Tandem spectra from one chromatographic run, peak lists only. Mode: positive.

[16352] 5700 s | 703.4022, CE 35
[
491.310 / 100.0%
453.265 / 26.5%
492.270 / 24.5%
454.330 / 5.9%
]

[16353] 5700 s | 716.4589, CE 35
[
698.431 / 100.0%
211.058 / 72.6%
667.120 / 62.0%
357.281 / 61.8%
545.410 / 54.7%
697.363 / 54.5%
699.240 / 53.4%
557.637 / 49.4%
512.358 / 46.9%
588.655 / 46.9%
681.665 / 46.4%
311.252 / 42.3%
654.745 / 39.1%
416.900 / 37.9%
653.584 / 37.6%
460.799 / 37.1%
536.436 / 35.9%
655.608 / 33.5%
]

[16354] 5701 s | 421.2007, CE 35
[
403.230 / 100.0%
337.155 / 45.6%
245.078 / 32.4%
247.204 / 17.3%
299.170 / 14.8%
363.117 / 13.0%
187.071 / 13.0%
177.093 / 10.8%
217.128 / 9.8%
233.024 / 9.5%
319.199 / 9.3%
219.165 / 9.1%
277.170 / 9.0%
329.181 / 9.0%
235.172 / 8.0%
385.044 / 7.8%
375.273 / 7.2%
162.965 / 6.9%
]

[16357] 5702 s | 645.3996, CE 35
[
627.313 / 100.0%
609.476 / 57.7%
433.307 / 35.9%
341.178 / 35.7%
359.320 / 26.9%
415.305 / 24.8%
269.236 / 22.4%
395.183 / 20.4%
323.205 / 17.4%
339.224 / 13.8%
591.394 / 12.0%
501.480 / 11.9%
553.478 / 9.4%
305.139 / 9.4%
397.275 / 9.3%
535.503 / 9.2%
571.216 / 8.7%
307.275 / 8.4%
]

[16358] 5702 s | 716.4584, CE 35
[
681.072 / 100.0%
697.392 / 49.0%
699.457 / 27.6%
492.468 / 24.2%
642.259 / 22.6%
659.472 / 19.7%
505.276 / 18.3%
577.093 / 17.6%
657.674 / 17.4%
309.252 / 17.0%
554.407 / 16.1%
270.237 / 15.7%
495.415 / 13.8%
467.521 / 13.6%
586.486 / 13.5%
658.790 / 13.3%
307.332 / 13.1%
305.098 / 13.0%
]

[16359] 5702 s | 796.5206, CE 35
[
581.260 / 100.0%
761.024 / 75.9%
778.591 / 50.7%
490.573 / 30.4%
505.529 / 27.3%
623.366 / 23.4%
722.009 / 21.9%
473.487 / 21.8%
520.381 / 21.6%
494.280 / 21.2%
512.369 / 21.1%
606.367 / 20.5%
453.511 / 19.9%
432.276 / 19.4%
529.880 / 18.6%
692.464 / 16.4%
703.136 / 16.3%
233.260 / 16.0%
]

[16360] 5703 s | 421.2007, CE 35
[
403.229 / 100.0%
337.112 / 54.0%
245.084 / 39.2%
187.067 / 23.6%
363.317 / 22.3%
163.041 / 17.4%
319.139 / 16.4%
217.037 / 16.1%
299.123 / 14.8%
247.186 / 14.3%
261.128 / 12.8%
287.214 / 10.6%
200.976 / 10.1%
277.085 / 9.8%
177.044 / 9.1%
329.298 / 8.6%
219.138 / 7.8%
233.162 / 7.8%
]

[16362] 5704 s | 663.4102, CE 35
[
645.390 / 100.0%
501.375 / 50.9%
627.406 / 28.1%
529.398 / 17.7%
267.208 / 13.9%
609.457 / 13.4%
519.485 / 11.4%
607.328 / 10.8%
307.301 / 8.0%
603.249 / 7.6%
413.176 / 7.5%
215.157 / 7.2%
309.222 / 6.9%
551.242 / 6.4%
269.124 / 6.4%
571.324 / 6.2%
433.211 / 5.6%
517.466 / 5.6%
]

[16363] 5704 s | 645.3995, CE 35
[
627.388 / 100.0%
609.430 / 63.6%
433.292 / 43.2%
341.298 / 41.6%
269.245 / 29.3%
415.292 / 28.5%
359.277 / 22.3%
395.255 / 18.1%
501.467 / 16.5%
323.272 / 16.1%
591.411 / 12.0%
307.312 / 11.6%
305.228 / 9.8%
517.481 / 9.7%
571.308 / 9.7%
377.233 / 9.7%
339.308 / 9.2%
535.358 / 9.1%
]

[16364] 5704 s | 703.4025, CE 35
[
491.261 / 100.0%
453.229 / 23.5%
]

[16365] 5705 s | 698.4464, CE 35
[
503.544 / 100.0%
647.281 / 74.6%
501.701 / 30.8%
502.735 / 25.8%
682.435 / 17.7%
640.296 / 17.2%
510.606 / 16.5%
683.061 / 15.7%
265.299 / 14.1%
211.268 / 12.4%
566.219 / 12.1%
584.501 / 12.0%
469.145 / 11.7%
426.099 / 10.3%
665.060 / 10.1%
382.877 / 10.0%
615.304 / 9.9%
641.405 / 9.1%
]

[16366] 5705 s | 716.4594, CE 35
[
697.634 / 100.0%
698.722 / 99.3%
699.767 / 85.8%
465.450 / 40.3%
482.290 / 36.1%
293.355 / 36.0%
406.001 / 35.6%
280.998 / 30.7%
652.976 / 30.1%
655.726 / 29.1%
370.439 / 28.5%
662.826 / 27.9%
681.062 / 27.6%
634.524 / 26.6%
669.712 / 25.7%
646.107 / 25.6%
491.293 / 25.1%
657.653 / 22.2%
]

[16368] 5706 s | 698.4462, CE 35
[
503.434 / 100.0%
647.461 / 43.5%
502.730 / 20.1%
640.602 / 9.4%
501.768 / 7.4%
682.513 / 7.4%
664.496 / 7.0%
656.467 / 5.0%
602.440 / 4.8%
636.873 / 4.7%
484.278 / 4.6%
468.906 / 4.4%
269.195 / 4.3%
265.148 / 4.2%
439.144 / 4.0%
]

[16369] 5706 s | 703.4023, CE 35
[
491.274 / 100.0%
453.242 / 27.1%
]

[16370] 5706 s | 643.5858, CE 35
[
625.325 / 100.0%
317.072 / 42.8%
239.175 / 22.5%
569.042 / 21.2%
353.436 / 19.2%
583.274 / 18.9%
590.300 / 18.6%
513.300 / 16.1%
393.414 / 15.9%
579.693 / 15.7%
370.766 / 15.3%
521.232 / 13.3%
616.537 / 12.6%
447.845 / 11.9%
351.135 / 11.2%
611.354 / 10.7%
608.124 / 10.5%
507.097 / 10.1%
]

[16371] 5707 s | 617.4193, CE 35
[
599.429 / 100.0%
559.490 / 25.9%
581.464 / 24.2%
557.511 / 22.1%
431.400 / 18.8%
529.127 / 16.8%
287.258 / 11.7%
543.463 / 10.6%
221.211 / 10.4%
233.115 / 10.2%
355.266 / 10.2%
541.319 / 9.4%
181.069 / 8.1%
486.196 / 7.5%
563.285 / 7.3%
377.212 / 7.3%
445.344 / 7.2%
393.445 / 7.0%
]

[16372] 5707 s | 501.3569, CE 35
[
484.501 / 100.0%
410.335 / 95.1%
195.041 / 24.3%
392.399 / 23.8%
196.127 / 16.4%
404.414 / 12.4%
446.497 / 11.5%
428.402 / 11.2%
215.091 / 10.3%
216.228 / 8.8%
336.222 / 8.5%
159.032 / 8.2%
269.172 / 8.1%
350.287 / 8.0%
466.313 / 7.6%
211.195 / 7.1%
173.194 / 6.8%
374.134 / 6.8%
]

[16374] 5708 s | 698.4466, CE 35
[
647.384 / 100.0%
503.510 / 80.1%
502.576 / 32.9%
484.254 / 19.1%
682.715 / 16.1%
681.980 / 14.6%
665.679 / 13.9%
662.252 / 13.5%
465.276 / 12.8%
469.113 / 11.9%
640.720 / 11.5%
547.850 / 11.1%
664.237 / 11.0%
396.327 / 10.8%
501.201 / 10.1%
525.264 / 9.8%
683.662 / 8.4%
643.551 / 8.1%
]

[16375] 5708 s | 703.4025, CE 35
[
491.300 / 100.0%
453.252 / 26.0%
]

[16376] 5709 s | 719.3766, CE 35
[
507.342 / 100.0%
469.197 / 23.9%
700.511 / 22.0%
543.960 / 20.6%
659.413 / 16.7%
701.539 / 16.3%
563.200 / 10.9%
660.343 / 10.9%
630.833 / 9.7%
557.632 / 8.0%
682.865 / 7.7%
603.451 / 7.7%
239.207 / 7.4%
605.851 / 6.9%
441.460 / 6.6%
307.259 / 6.0%
511.503 / 5.8%
525.325 / 5.8%
]

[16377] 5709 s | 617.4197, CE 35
[
599.401 / 100.0%
431.345 / 34.4%
581.477 / 25.9%
559.617 / 22.8%
557.535 / 12.0%
573.342 / 9.9%
364.408 / 9.3%
321.258 / 8.6%
373.371 / 8.4%
571.470 / 8.2%
303.283 / 8.1%
541.274 / 7.6%
355.358 / 7.4%
563.598 / 6.7%
443.298 / 6.5%
391.434 / 6.5%
329.282 / 6.3%
351.403 / 6.0%
]

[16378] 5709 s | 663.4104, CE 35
[
647.564 / 100.0%
629.339 / 39.5%
646.954 / 33.6%
503.390 / 30.6%
310.669 / 23.0%
501.913 / 21.8%
343.189 / 21.6%
531.328 / 19.9%
269.105 / 19.4%
611.465 / 19.1%
607.428 / 16.3%
591.230 / 15.5%
477.318 / 15.1%
583.419 / 14.4%
321.381 / 14.2%
502.539 / 13.6%
337.327 / 13.2%
393.446 / 12.7%
]

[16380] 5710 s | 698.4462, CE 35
[
501.398 / 100.0%
645.307 / 45.1%
663.177 / 14.1%
483.356 / 8.5%
]

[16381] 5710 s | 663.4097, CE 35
[
646.428 / 100.0%
502.562 / 36.8%
628.330 / 33.6%
501.511 / 29.8%
645.498 / 25.6%
610.445 / 20.4%
530.290 / 18.4%
467.169 / 17.7%
520.402 / 16.6%
428.421 / 14.1%
607.370 / 12.6%
518.411 / 11.5%
267.125 / 11.4%
603.344 / 9.5%
309.291 / 9.2%
414.321 / 8.8%
434.327 / 8.8%
268.223 / 8.6%
]

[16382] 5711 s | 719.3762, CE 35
[
507.265 / 100.0%
469.312 / 37.2%
658.967 / 21.0%
700.558 / 19.9%
701.691 / 14.0%
521.376 / 11.0%
467.192 / 10.7%
543.617 / 8.9%
659.781 / 8.3%
672.535 / 8.2%
661.399 / 6.8%
473.363 / 6.3%
377.355 / 6.2%
299.164 / 6.1%
619.830 / 5.7%
365.894 / 5.6%
433.425 / 5.3%
492.357 / 5.2%
]

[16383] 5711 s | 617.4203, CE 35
[
599.508 / 100.0%
581.494 / 15.2%
557.505 / 14.7%
391.447 / 13.9%
431.303 / 13.7%
559.537 / 12.2%
427.228 / 11.8%
573.023 / 10.4%
261.317 / 9.4%
483.317 / 9.0%
525.346 / 8.5%
421.429 / 7.8%
506.136 / 7.2%
429.245 / 6.9%
553.615 / 6.6%
335.146 / 6.4%
347.653 / 6.4%
409.405 / 6.2%
]

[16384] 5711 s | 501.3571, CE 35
[
410.346 / 100.0%
484.302 / 90.8%
409.416 / 35.0%
428.447 / 30.6%
392.342 / 26.9%
159.037 / 16.0%
446.417 / 15.1%
173.183 / 11.3%
466.483 / 10.8%
312.292 / 10.6%
213.108 / 9.9%
269.257 / 9.5%
445.803 / 9.2%
485.300 / 9.2%
254.302 / 9.1%
390.439 / 9.1%
290.327 / 8.3%
148.978 / 7.9%
]

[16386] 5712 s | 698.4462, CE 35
[
501.342 / 100.0%
645.292 / 43.9%
663.394 / 10.0%
483.473 / 6.7%
]

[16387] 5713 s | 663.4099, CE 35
[
646.429 / 100.0%
502.423 / 63.9%
645.707 / 50.3%
628.326 / 48.3%
530.446 / 30.3%
501.378 / 26.6%
610.575 / 25.4%
520.488 / 24.2%
608.493 / 22.4%
307.273 / 15.2%
267.189 / 13.8%
544.150 / 13.0%
428.296 / 12.4%
269.125 / 11.9%
518.949 / 11.7%
607.453 / 10.9%
395.043 / 10.5%
434.409 / 10.5%
]

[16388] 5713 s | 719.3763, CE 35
[
507.282 / 100.0%
469.290 / 39.2%
700.547 / 28.5%
659.452 / 18.7%
682.427 / 16.7%
543.359 / 16.3%
701.494 / 14.8%
631.444 / 12.5%
661.445 / 8.8%
463.140 / 8.6%
709.073 / 6.9%
349.167 / 6.7%
527.333 / 6.7%
353.103 / 6.7%
683.694 / 6.6%
533.917 / 6.5%
404.043 / 6.4%
425.359 / 5.9%
]

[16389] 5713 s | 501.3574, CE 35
[
410.436 / 100.0%
484.477 / 99.0%
483.556 / 30.0%
195.111 / 28.4%
392.459 / 28.2%
409.330 / 24.9%
466.334 / 24.3%
159.060 / 21.1%
427.902 / 15.9%
446.314 / 13.9%
160.105 / 13.5%
196.068 / 13.4%
269.180 / 11.6%
216.188 / 9.5%
215.240 / 9.4%
176.995 / 9.0%
390.363 / 8.9%
298.340 / 8.5%
]

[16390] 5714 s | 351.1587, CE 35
[
295.169 / 100.0%
243.078 / 56.8%
229.102 / 33.7%
217.137 / 21.4%
293.101 / 16.9%
333.321 / 15.8%
257.010 / 13.3%
191.046 / 8.8%
177.026 / 7.0%
271.120 / 6.1%
]

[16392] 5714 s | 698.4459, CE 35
[
501.338 / 100.0%
645.392 / 43.4%
663.278 / 11.3%
483.466 / 6.9%
]

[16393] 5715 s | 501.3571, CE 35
[
409.363 / 100.0%
483.390 / 75.9%
391.416 / 45.8%
195.172 / 36.5%
427.350 / 30.8%
149.109 / 20.6%
159.042 / 18.6%
445.404 / 17.6%
213.149 / 11.6%
465.521 / 10.3%
177.108 / 9.7%
215.103 / 9.6%
311.176 / 8.7%
289.098 / 8.6%
447.429 / 8.1%
269.172 / 7.5%
185.145 / 7.4%
315.299 / 7.0%
]

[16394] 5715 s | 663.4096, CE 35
[
646.591 / 100.0%
502.512 / 48.9%
628.540 / 40.5%
645.700 / 30.9%
501.468 / 23.8%
608.400 / 17.9%
627.610 / 16.8%
520.419 / 16.2%
530.464 / 13.5%
411.253 / 13.2%
592.428 / 12.5%
307.131 / 12.4%
552.408 / 12.2%
518.410 / 10.2%
610.338 / 10.1%
378.266 / 9.8%
519.360 / 9.4%
467.169 / 9.1%
]

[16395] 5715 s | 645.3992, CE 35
[
628.503 / 100.0%
610.379 / 54.6%
434.276 / 39.6%
627.584 / 32.7%
433.163 / 28.5%
269.229 / 26.3%
341.261 / 23.6%
416.285 / 21.8%
415.251 / 21.2%
339.211 / 15.4%
395.262 / 15.3%
609.320 / 14.4%
572.355 / 13.9%
360.308 / 12.9%
592.533 / 12.4%
342.294 / 12.3%
305.287 / 11.1%
396.266 / 10.3%
]

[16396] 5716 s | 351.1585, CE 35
[
295.226 / 100.0%
243.056 / 59.7%
229.116 / 34.3%
217.016 / 31.5%
257.184 / 26.5%
293.127 / 21.8%
333.319 / 19.1%
271.131 / 16.2%
281.140 / 8.4%
309.260 / 7.8%
177.002 / 5.8%
190.942 / 5.8%
]

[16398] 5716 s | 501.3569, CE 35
[
409.362 / 100.0%
483.303 / 87.9%
391.470 / 38.9%
195.148 / 35.2%
427.414 / 27.7%
215.120 / 20.3%
149.047 / 19.3%
159.171 / 18.6%
445.410 / 18.5%
269.304 / 15.5%
403.457 / 15.0%
289.224 / 14.9%
311.335 / 12.5%
465.410 / 11.1%
173.136 / 9.5%
177.125 / 9.4%
389.328 / 9.3%
197.116 / 9.0%
]

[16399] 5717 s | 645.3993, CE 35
[
628.419 / 100.0%
610.522 / 50.6%
627.489 / 44.6%
433.184 / 29.1%
434.365 / 28.4%
269.209 / 24.2%
341.282 / 24.2%
395.159 / 22.7%
342.273 / 22.3%
609.434 / 22.0%
323.170 / 20.6%
416.223 / 20.0%
396.251 / 16.9%
339.294 / 16.8%
359.263 / 15.6%
415.192 / 15.5%
324.188 / 15.0%
592.505 / 14.6%
]

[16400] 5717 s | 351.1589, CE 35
[
295.148 / 100.0%
243.115 / 50.3%
229.077 / 26.8%
293.229 / 15.9%
217.035 / 15.8%
257.137 / 15.7%
271.091 / 11.1%
191.075 / 8.8%
177.064 / 6.5%
332.783 / 6.4%
291.215 / 6.1%
309.191 / 4.9%
]

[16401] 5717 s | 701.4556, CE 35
[
683.232 / 100.0%
648.547 / 68.2%
627.301 / 39.4%
504.293 / 39.3%
373.435 / 33.9%
543.343 / 33.4%
337.661 / 28.5%
643.184 / 26.1%
683.996 / 24.5%
383.660 / 23.2%
539.427 / 22.7%
502.512 / 22.3%
471.427 / 21.8%
655.376 / 19.7%
670.504 / 18.2%
600.453 / 17.7%
355.312 / 17.2%
599.405 / 16.8%
]

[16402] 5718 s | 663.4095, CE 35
[
647.504 / 100.0%
629.302 / 32.5%
605.135 / 25.4%
503.389 / 23.8%
501.361 / 23.3%
521.492 / 22.5%
598.901 / 20.0%
646.732 / 15.6%
433.197 / 13.3%
413.461 / 12.9%
609.564 / 12.8%
279.210 / 12.7%
491.482 / 12.1%
577.246 / 11.3%
553.222 / 10.7%
518.990 / 10.6%
531.253 / 10.4%
361.035 / 10.0%
]

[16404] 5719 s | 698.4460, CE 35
[
645.356 / 100.0%
501.376 / 97.9%
663.426 / 25.8%
502.445 / 16.5%
646.438 / 13.1%
662.784 / 9.5%
680.300 / 7.4%
409.339 / 6.6%
483.451 / 5.8%
627.454 / 5.7%
]

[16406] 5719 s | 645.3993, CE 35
[
628.600 / 100.0%
610.440 / 64.1%
627.946 / 50.7%
434.375 / 37.5%
433.197 / 32.2%
342.321 / 28.3%
416.367 / 27.9%
341.310 / 26.1%
359.358 / 21.7%
269.233 / 20.9%
396.335 / 20.6%
502.161 / 20.5%
395.318 / 19.3%
586.360 / 17.0%
572.281 / 16.4%
415.244 / 15.2%
270.266 / 14.0%
360.313 / 13.8%
]

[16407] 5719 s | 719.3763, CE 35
[
507.308 / 100.0%
469.213 / 47.4%
470.397 / 17.1%
508.151 / 16.2%
701.535 / 12.4%
660.124 / 12.2%
530.407 / 10.9%
702.499 / 9.3%
489.439 / 7.0%
629.197 / 5.8%
631.382 / 4.7%
575.845 / 4.6%
375.238 / 4.2%
662.008 / 4.2%
]

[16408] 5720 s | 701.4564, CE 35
[
683.432 / 100.0%
613.507 / 82.8%
469.220 / 76.2%
527.376 / 56.7%
487.151 / 55.8%
504.321 / 46.9%
641.648 / 41.5%
648.419 / 40.8%
611.571 / 40.3%
497.656 / 40.1%
665.673 / 38.2%
669.538 / 32.5%
475.453 / 29.2%
268.987 / 29.1%
353.188 / 28.4%
407.176 / 26.3%
682.820 / 25.3%
483.431 / 25.0%
]

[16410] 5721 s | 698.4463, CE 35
[
645.471 / 100.0%
501.416 / 98.5%
663.338 / 26.9%
502.446 / 19.9%
646.425 / 12.6%
627.372 / 11.2%
483.296 / 8.6%
644.849 / 6.8%
664.272 / 6.6%
662.518 / 6.5%
680.489 / 6.0%
639.392 / 4.1%
]

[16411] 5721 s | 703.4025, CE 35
[
491.321 / 100.0%
453.324 / 27.7%
492.301 / 23.2%
454.383 / 5.5%
]

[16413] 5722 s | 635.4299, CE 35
[
617.634 / 100.0%
618.330 / 59.0%
575.283 / 22.8%
561.219 / 16.7%
271.137 / 12.4%
371.185 / 9.8%
573.437 / 9.5%
431.235 / 7.4%
447.075 / 7.3%
393.273 / 7.2%
387.249 / 7.1%
297.175 / 6.5%
491.374 / 6.3%
565.406 / 6.0%
419.171 / 5.6%
265.183 / 5.3%
599.661 / 5.0%
389.244 / 4.9%
]

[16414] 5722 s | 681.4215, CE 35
[
301.086 / 100.0%
549.158 / 53.5%
286.154 / 13.9%
663.629 / 6.7%
381.373 / 6.2%
621.305 / 5.9%
662.673 / 4.8%
505.259 / 4.7%
395.378 / 4.5%
650.416 / 4.3%
528.055 / 4.2%
]

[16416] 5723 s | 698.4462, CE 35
[
645.324 / 100.0%
501.385 / 97.5%
646.399 / 47.4%
502.381 / 41.2%
663.250 / 34.6%
664.413 / 18.5%
681.492 / 7.9%
483.409 / 7.4%
307.264 / 6.1%
662.557 / 5.9%
585.371 / 5.7%
565.088 / 4.3%
484.177 / 4.0%
627.718 / 4.0%
]

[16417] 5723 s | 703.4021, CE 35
[
491.289 / 100.0%
453.281 / 27.4%
492.299 / 24.0%
454.282 / 6.0%
]

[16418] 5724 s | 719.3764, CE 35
[
507.255 / 100.0%
508.221 / 27.9%
701.555 / 13.6%
702.427 / 12.3%
469.132 / 11.3%
517.622 / 9.1%
470.093 / 8.6%
391.211 / 8.4%
645.602 / 7.7%
632.583 / 6.1%
631.810 / 6.1%
659.586 / 6.0%
609.455 / 5.5%
658.498 / 5.2%
547.403 / 5.2%
307.347 / 4.5%
365.411 / 4.4%
463.282 / 4.2%
]

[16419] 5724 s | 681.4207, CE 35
[
301.063 / 100.0%
549.148 / 42.9%
663.271 / 23.7%
286.105 / 12.5%
621.356 / 11.3%
595.039 / 5.9%
664.482 / 5.5%
551.471 / 5.4%
345.381 / 4.9%
649.401 / 4.8%
258.127 / 4.2%
]

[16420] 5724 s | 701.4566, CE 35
[
682.968 / 100.0%
683.649 / 89.5%
469.325 / 84.9%
613.498 / 75.7%
639.404 / 58.0%
657.481 / 55.0%
445.823 / 53.9%
358.295 / 50.8%
643.270 / 47.8%
431.267 / 45.8%
664.954 / 39.8%
429.385 / 37.9%
481.123 / 33.6%
269.963 / 33.6%
627.500 / 32.9%
363.191 / 32.4%
470.783 / 30.1%
626.581 / 29.2%
]

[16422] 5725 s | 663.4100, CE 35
[
645.512 / 100.0%
501.363 / 67.4%
627.366 / 45.9%
644.907 / 20.9%
529.385 / 19.3%
267.155 / 17.0%
519.463 / 16.8%
607.483 / 14.8%
307.281 / 13.0%
609.322 / 13.0%
359.274 / 12.1%
269.165 / 10.7%
543.389 / 10.4%
413.206 / 9.8%
451.250 / 9.8%
341.312 / 9.3%
517.401 / 8.6%
415.349 / 7.6%
]

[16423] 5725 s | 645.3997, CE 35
[
627.417 / 100.0%
609.377 / 73.2%
433.212 / 44.3%
341.258 / 40.7%
415.238 / 32.6%
269.290 / 29.5%
359.242 / 27.2%
395.214 / 21.7%
626.810 / 17.3%
323.235 / 16.8%
339.318 / 15.9%
571.413 / 13.5%
267.149 / 13.0%
501.351 / 12.8%
591.404 / 12.3%
377.295 / 11.5%
307.219 / 11.3%
555.440 / 11.2%
]

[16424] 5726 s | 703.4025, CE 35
[
491.339 / 100.0%
453.263 / 27.3%
492.373 / 25.5%
454.334 / 6.4%
]

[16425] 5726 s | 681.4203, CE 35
[
301.140 / 100.0%
549.144 / 62.5%
663.265 / 14.5%
463.197 / 12.7%
607.587 / 10.2%
578.133 / 7.9%
493.549 / 5.2%
349.314 / 4.2%
286.108 / 4.1%
]

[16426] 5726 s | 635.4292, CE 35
[
618.416 / 100.0%
617.310 / 49.0%
575.390 / 30.1%
547.303 / 11.2%
533.432 / 10.8%
574.157 / 10.6%
517.395 / 10.3%
279.341 / 9.6%
529.668 / 9.3%
577.242 / 9.2%
501.281 / 7.3%
515.038 / 7.3%
567.261 / 7.2%
589.438 / 7.1%
495.326 / 6.9%
491.888 / 6.5%
257.083 / 6.4%
335.161 / 6.4%
]

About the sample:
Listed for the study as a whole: Petroselinum crispum, blank sample
Instrument: LTQ-FT (Thermo Fisher Scientific)
Sample: tissue: shoot; organism: Petroselinum crispum; treatment: greenhouse grown; cultivar: Paramount
Dataset: LC-MS analysis of parsley
Repository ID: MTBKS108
